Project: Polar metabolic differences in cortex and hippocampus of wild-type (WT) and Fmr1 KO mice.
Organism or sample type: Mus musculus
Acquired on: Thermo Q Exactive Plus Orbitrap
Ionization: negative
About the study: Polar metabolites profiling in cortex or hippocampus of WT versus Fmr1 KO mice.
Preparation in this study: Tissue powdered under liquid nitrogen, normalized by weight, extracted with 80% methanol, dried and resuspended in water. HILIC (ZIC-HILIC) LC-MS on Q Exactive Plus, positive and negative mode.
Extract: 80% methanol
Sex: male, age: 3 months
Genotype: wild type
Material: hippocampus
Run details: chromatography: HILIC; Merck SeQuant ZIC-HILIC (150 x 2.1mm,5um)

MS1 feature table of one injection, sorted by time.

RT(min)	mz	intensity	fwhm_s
6.14	187.061	6.2e4	39
6.14	96.968	5.0e4	29
6.15	338.073	1.7e5	13
6.17	109.039	3.7e5	16
6.17	78.958	2.2e5	6
6.17	74.023	2.1e5	14
6.17	82.028	1.9e5	19
6.17	148.062	1.6e5	17
6.17	104.034	6.6e4	20
6.17	454.129	5.5e4	26
6.19	143.107	3.8e5	23
6.19	116.034	2.8e5	19
6.19	203.067	1.9e5	30
6.19	98.023	1.9e5	24
6.19	177.033	8.3e4	23
6.19	89.050	7.2e4	11
6.19	325.071	6.6e4	12
6.19	185.012	6.1e4	11
6.19	176.001	5.8e4	14
6.21	119.034	6.4e5	19
6.21	106.980	4.4e5	9
6.21	110.035	2.7e5	19
6.21	89.020	1.4e5	10
6.21	244.082	5.1e4	20
6.24	377.049	6.2e5	29
6.24	186.025	4.0e5	29
6.24	124.996	1.7e5	11
6.24	93.044	1.0e5	20
6.24	213.185	9.2e4	142
6.24	152.046	7.3e4	22
6.24	121.049	5.1e4	16
6.26	116.070	3.7e5	7
6.29	243.081	5.6e5	17
6.29	124.985	2.3e5	13
6.29	124.994	2.2e5	13
6.29	137.035	1.9e5	20
6.29	264.060	1.5e5	19
6.29	81.044	7.9e4	23
6.29	185.013	7.3e4	20
6.29	124.982	6.4e4	9
6.29	124.980	5.4e4	11
6.29	167.057	5.0e4	62
6.29	113.023	5.0e4	36
6.31	121.040	3.3e5	9
6.31	126.994	2.9e5	9
6.31	346.081	1.8e5	23
6.31	125.035	7.2e4	26
6.31	378.053	7.1e4	30
6.31	272.972	4.0e5	14
6.31	336.080	5.0e4	18
6.33	106.980	6.3e5	19
6.33	476.108	4.0e5	17
6.33	126.904	3.7e5	13
6.33	190.043	1.7e5	23
6.33	333.003	1.3e5	16
6.33	187.025	1.2e5	27
6.33	431.080	7.5e4	13
6.33	536.139	5.0e4	25
6.34	315.003	4.6e5	17
6.36	317.018	5.7e5	22
6.36	350.109	2.9e5	37
6.36	125.990	2.8e5	22
6.36	375.033	1.2e5	24
6.36	143.070	1.1e5	119
6.36	146.972	6.8e4	13
6.36	215.067	6.5e4	22
6.38	115.075	4.0e5	71
6.38	348.097	1.2e5	19
6.38	96.976	6.4e4	7
6.38	408.128	5.5e4	23
6.38	227.045	5.0e4	6
6.40	163.060	5.3e5	20
6.40	222.098	4.8e5	26
6.40	143.107	3.7e5	13
6.40	126.994	2.8e5	10
6.40	124.985	2.1e5	12
6.40	369.061	1.7e5	16
6.40	406.112	7.6e4	29
6.40	919.488	6.1e4	27
6.40	125.000	5.9e4	13
6.43	146.081	2.9e5	20
6.43	78.958	2.5e5	16
6.43	110.984	1.5e5	29
6.43	158.045	1.0e5	26
6.43	207.003	6.7e4	23
6.43	286.189	5.2e4	24
6.43	359.039	5.0e4	29
6.45	258.182	1.2e5	22
6.45	429.092	8.6e4	13
6.45	127.075	8.3e4	43
6.45	376.934	7.5e4	22
6.48	109.039	5.0e5	6
6.48	132.056	4.0e5	6
6.48	145.051	3.5e5	6
6.48	83.024	3.2e5	6
6.48	91.029	2.3e5	6
6.48	131.034	2.2e5	6
6.48	92.024	1.8e5	6
6.48	148.051	1.8e5	6
6.48	120.056	1.7e5	6
6.48	157.051	1.6e5	4
6.48	124.995	1.6e5	10
6.48	171.065	1.5e5	32
6.48	130.040	1.4e5	6
6.48	186.078	1.2e5	6
6.48	105.045	1.2e5	6
6.48	133.051	1.2e5	6
6.48	150.066	1.1e5	6
6.48	123.055	8.0e4	6
6.48	162.066	7.6e4	4
6.48	86.023	5.1e4	7
6.50	153.029	1.9e5	17
6.50	217.108	6.0e4	33
6.51	277.025	3.1e5	12
6.51	359.077	1.7e5	13
6.52	155.045	4.9e5	30
6.52	128.034	3.9e5	66
6.52	121.028	3.1e5	22
6.52	147.029	2.7e5	32
6.52	75.007	2.3e5	23
6.52	189.087	1.0e5	37
6.55	121.040	3.9e5	147
6.55	102.055	3.0e5	114
6.55	128.070	1.4e5	16
6.55	215.056	1.3e5	20
6.55	233.078	1.2e5	17
6.57	161.008	1.1e5	63
6.57	78.965	5.5e4	119
6.60	166.053	6.3e5	24
6.60	250.072	1.9e5	14
6.60	190.071	1.4e5	16
6.60	195.044	1.1e5	20
6.60	265.148	8.2e4	48
6.60	303.051	6.7e4	24
6.60	140.071	6.3e4	78
6.62	391.572	1.9e5	30
6.62	143.045	9.7e4	17
6.62	118.040	6.3e4	7
6.63	455.098	2.6e5	31
6.65	187.097	5.7e5	36
6.65	152.022	1.5e5	22
6.65	89.020	1.3e5	12
6.65	273.109	7.5e4	15
6.65	325.042	7.0e4	13
6.65	82.040	4.9e4	7
6.67	254.015	5.0e5	3
6.67	108.019	2.4e5	16
6.67	159.029	1.6e5	19
6.67	145.051	1.4e5	7
6.67	236.004	1.2e5	3
6.67	131.070	6.1e4	36
6.67	327.012	5.6e4	20
6.69	85.028	3.4e5	40
6.69	305.029	6.9e4	10
6.69	374.086	6.5e4	14
6.69	125.096	5.1e4	58
6.72	189.003	3.3e5	70
6.72	456.101	1.3e5	17
6.74	121.028	3.5e5	16
6.74	345.023	2.5e5	17
6.74	108.019	2.1e5	14
6.74	308.099	8.4e4	29
6.77	142.998	3.6e5	19
6.77	165.076	3.2e5	20
6.77	117.018	2.7e5	90
6.77	279.099	1.1e5	27
6.77	135.029	8.3e4	7
6.77	436.088	7.0e4	14
6.77	105.045	6.5e4	6
6.77	88.996	6.2e4	20
6.77	89.014	5.4e4	12
6.77	304.066	1.9e5	17
6.79	372.971	2.3e5	24
6.79	565.177	1.9e5	14
6.79	192.022	1.8e5	36
6.79	293.997	8.7e4	25
6.79	587.159	7.4e4	13
6.79	137.000	7.1e4	22
6.79	365.090	6.9e4	17
6.79	251.004	5.3e4	14
6.79	117.054	5.0e4	23
6.79	294.993	3.1e5	27
6.81	115.075	3.5e5	53
6.81	420.145	1.3e5	33
6.81	283.081	9.2e4	20
6.82	371.975	5.9e4	23
6.84	192.087	2.6e5	19
6.84	196.074	1.6e5	26
6.84	284.089	8.4e4	17
6.84	237.040	5.7e4	14
6.86	150.041	1.6e5	22
6.86	187.108	1.4e5	20
6.86	347.026	9.3e4	44
6.86	586.096	5.9e4	29
6.88	267.074	5.6e5	3
6.88	172.957	2.7e5	43
6.88	154.946	1.8e5	40
6.88	130.040	1.4e5	9
6.88	121.051	1.3e5	7
6.88	232.925	1.1e5	3
